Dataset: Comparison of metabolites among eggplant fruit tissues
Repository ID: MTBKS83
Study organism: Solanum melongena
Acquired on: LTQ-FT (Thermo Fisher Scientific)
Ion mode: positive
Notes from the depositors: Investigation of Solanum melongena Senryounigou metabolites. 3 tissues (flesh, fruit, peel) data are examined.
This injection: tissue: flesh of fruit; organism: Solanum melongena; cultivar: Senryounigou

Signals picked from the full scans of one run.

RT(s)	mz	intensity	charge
1850	1119.629	8.4e2	-
1850	1140.745	7.7e2	-
1850	680.354	6.9e2	-
1850	304.629	5.0e2	-
1853	324.207	9.2e2	-
1853	1139.566	8.5e2	-
1853	378.054	8.2e2	-
1853	293.211	6.5e2	-
1853	1119.663	6.1e2	-
1853	117.589	5.4e2	-
1855	377.045	9.6e2	-
1855	679.286	8.8e2	-
1858	510.283	2.6e3	-
1858	1102.616	1.5e3	-
1861	1133.745	2.8e3	-
1861	377.041	2.0e3	-
1861	405.454	8.5e2	-
1863	1118.641	1.6e3	-
1863	266.234	1.4e3	-
1863	378.050	1.2e3	-
1863	382.029	1.1e3	-
1863	707.478	7.5e2	-
1863	1133.797	6.2e2	-
1863	540.927	6.1e2	-
1866	702.507	1.1e3	-
1866	117.589	7.9e2	-
1866	236.180	6.7e2	-
1866	625.291	5.8e2	-
1869	378.029	1.6e3	-
1869	405.197	1.2e3	-
1869	685.481	1.1e3	-
1869	1119.604	9.0e2	-
1869	810.482	6.7e2	-
1869	1101.866	6.2e2	-
1869	266.227	5.3e2	-
1871	378.016	2.1e3	-
1871	1139.741	1.1e3	-
1871	608.274	8.5e2	2
1871	377.031	7.8e2	-
1874	610.247	8.8e2	-
1874	1102.824	8.4e2	-
1877	308.001	1.4e3	-
1877	540.593	6.2e2	-
1880	708.468	2.0e3	-
1880	376.019	1.7e3	-
1880	1121.734	9.3e2	-
1880	380.013	6.6e2	-
1880	1132.832	5.7e2	-
1880	236.180	4.1e2	-
1882	1118.853	1.1e3	-
1882	725.497	1.0e3	-
1882	188.017	8.6e2	-
1882	551.331	5.5e2	-
1885	378.016	2.1e3	-
1885	405.448	7.0e2	-
1887	1123.703	2.6e3	-
1887	391.284	2.6e3	-
1887	198.185	1.1e3	-
1887	189.015	9.9e2	-
1887	469.363	5.9e2	-
1890	663.272	8.6e2	-
1893	552.289	1.4e3	-
1897	1123.772	1.3e3	-
1899	134.537	1.7e3	-
1899	1123.550	1.1e3	-
1899	1102.580	9.1e2	-
1901	268.575	2.6e3	-
1901	134.538	2.1e3	-
1901	810.392	1.7e3	2
1901	893.350	1.7e3	-
1901	134.537	1.2e3	-
1901	377.043	1.2e3	-
1904	134.541	2.3e3	-
1904	877.305	2.3e3	-
1904	877.409	2.0e3	1
1904	1494.474	1.9e3	-
1904	134.538	1.9e3	-
1904	198.186	1.3e3	-
1904	1123.594	1.2e3	1
1906	877.333	2.5e3	-
1906	1123.729	2.0e3	-
1906	316.288	1.5e3	-
1906	646.138	9.6e2	-
1906	877.278	9.2e2	-
1908	1104.709	1.3e3	-
1910	235.177	2.4e3	-
1914	304.634	1.1e3	-
1917	376.019	1.8e3	-
1917	810.392	1.3e3	-
1920	609.229	1.3e3	-
1920	280.248	7.4e2	-
1920	266.228	5.6e2	-
1923	508.340	1.8e3	-
1923	559.353	1.1e3	-
1923	188.018	7.5e2	-
1925	405.197	1.0e3	-
1925	610.270	6.1e2	-
1925	1132.662	5.6e2	-
1925	378.055	5.2e2	-
1928	378.016	1.6e3	-
1928	502.314	1.4e3	-
1928	763.533	1.1e3	-
1928	198.185	1.1e3	-
1928	405.448	7.4e2	-
1928	1101.504	7.2e2	-
1928	810.982	7.0e2	-
1928	1139.569	6.8e2	-
1928	1119.557	5.7e2	-
1931	679.333	1.6e3	-
1931	1119.856	9.9e2	-
1931	485.295	7.9e2	-
1931	235.169	5.9e2	-
1931	540.963	5.8e2	-
1933	467.277	1.4e3	-
1933	810.851	1.1e3	-
1933	1103.751	7.5e2	-
1933	485.304	5.6e2	-
1933	379.033	5.4e2	-
1936	249.206	1.1e3	-
1936	1121.733	8.7e2	-
1936	485.273	8.4e2	-
1936	391.275	6.5e2	-
1939	1118.773	2.0e3	-
1939	1119.646	1.0e3	-
1939	1124.776	8.0e2	-
1939	745.524	7.4e2	-
1939	609.334	7.3e2	-
1941	681.331	1.7e3	-
1941	610.234	7.8e2	-
1941	1124.823	6.8e2	-
1941	663.273	6.6e2	-
1941	540.583	5.3e2	-
1944	711.497	1.4e3	-
1944	1118.599	7.4e2	-
1944	663.243	6.6e2	-
1944	378.008	6.2e2	-
1944	1141.557	5.6e2	-
1947	198.185	1.4e3	-
1947	117.589	9.0e2	-
1947	224.186	7.3e2	-
1949	1118.848	9.4e2	-
1949	522.361	9.0e2	-
1949	610.270	7.0e2	-
1952	380.026	5.7e2	-
1955	1118.552	1.0e3	1
1955	266.224	6.5e2	-
1955	405.448	6.1e2	-
1957	236.184	1.9e3	-
1957	378.016	1.9e3	-
1957	1139.556	6.6e2	-
1960	470.357	1.8e3	-
1960	249.206	1.3e3	-
1960	188.017	8.7e2	-
1963	1123.702	2.7e3	-
1963	376.048	1.5e3	-
1963	626.280	8.9e2	-
1965	391.285	2.2e3	-
1965	1119.696	2.1e3	-
1965	1119.778	1.5e3	-
1965	610.247	1.0e3	-
1968	667.323	9.6e2	-
1971	405.203	1.1e3	-
1971	682.362	6.8e2	-
1971	189.015	6.6e2	-
1971	236.178	6.4e2	-
1971	379.030	6.3e2	-
1973	665.348	1.5e3	-
1973	682.313	1.0e3	-
1973	1139.570	6.9e2	-
1976	609.243	1.2e3	-
1979	228.196	2.4e3	-
1979	665.288	1.9e3	-
1979	376.032	1.5e3	1
1979	224.185	7.7e2	-
1982	551.854	2.3e3	-
1982	1146.757	2.0e3	-
1982	609.267	2.0e3	-
1982	376.019	1.9e3	-
1982	665.303	1.8e3	-
1982	696.359	1.2e3	-
1982	377.044	9.1e2	-
1984	382.029	1.1e3	-
1984	304.642	1.1e3	-
1984	1132.831	7.3e2	-
1984	379.046	6.1e2	-
1984	469.362	5.6e2	-
1987	1123.704	2.6e3	-
1987	1139.699	1.1e3	-
1987	811.352	7.1e2	-
1987	309.998	6.4e2	-
1987	1103.755	5.9e2	-
1989	810.962	1.5e3	-
1989	380.023	1.2e3	-
1989	1132.706	1.1e3	-
1989	811.443	1.0e3	-
1989	1133.790	7.5e2	-
1989	1118.896	7.0e2	-
1989	236.187	5.0e2	-
1989	117.589	4.9e2	-
1992	236.184	2.1e3	-
